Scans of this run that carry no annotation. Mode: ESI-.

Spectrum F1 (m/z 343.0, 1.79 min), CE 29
122.9 Th / 7
149.0 Th / 5
165.1 Th / 6
165.8 Th / 16
180.9 Th / 100
182.0 Th / 10
321.1 Th / 4
328.1 Th / 42
329.3 Th / 5

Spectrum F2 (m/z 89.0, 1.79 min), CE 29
75.9 Th / 1
88.8 Th / 100

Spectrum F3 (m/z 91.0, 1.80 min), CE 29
59.9 Th / 1
73.0 Th / 1
90.8 Th / 100

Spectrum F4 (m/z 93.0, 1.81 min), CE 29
60.9 Th / 1
72.9 Th / 1
91.1 Th / 1
92.7 Th / 100

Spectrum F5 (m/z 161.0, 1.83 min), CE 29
58.7 Th / 5
72.8 Th / 12
82.9 Th / 5
84.7 Th / 4
88.8 Th / 9
96.9 Th / 8
100.8 Th / 34
102.7 Th / 4
112.8 Th / 12
114.8 Th / 6
116.7 Th / 100
130.9 Th / 27
132.8 Th / 27
142.9 Th / 9
160.9 Th / 12

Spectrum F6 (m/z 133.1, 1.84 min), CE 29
114.9 Th / 3
133.0 Th / 100

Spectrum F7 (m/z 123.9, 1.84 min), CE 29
61.7 Th / 100
78.9 Th / 13
79.7 Th / 72
91.9 Th / 6
93.0 Th / 4
103.9 Th / 11
104.9 Th / 20
123.9 Th / 70

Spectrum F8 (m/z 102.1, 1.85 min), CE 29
72.9 Th / 1
88.9 Th / 1
101.9 Th / 100

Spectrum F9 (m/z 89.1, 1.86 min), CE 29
87.9 Th / 28
88.8 Th / 100

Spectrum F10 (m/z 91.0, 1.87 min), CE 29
59.9 Th / 1
70.9 Th / 1
72.0 Th / 1
90.8 Th / 100

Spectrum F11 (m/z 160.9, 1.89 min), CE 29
58.8 Th / 7
72.8 Th / 15
84.7 Th / 5
88.8 Th / 5
96.8 Th / 5
100.9 Th / 33
112.9 Th / 21
114.9 Th / 6
116.8 Th / 100
130.3 Th / 8
131.0 Th / 29
132.7 Th / 20
142.8 Th / 18
161.0 Th / 14

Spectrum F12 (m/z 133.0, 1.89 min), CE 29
88.9 Th / 1
114.9 Th / 4
133.0 Th / 100

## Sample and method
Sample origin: Nicotiana tabacum
Material: leaf
Strain: White Burley
Method: LC-MS negative ion mode, Thermo LTQ
Data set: M-CMV infected Nicotiana tabacum
Repository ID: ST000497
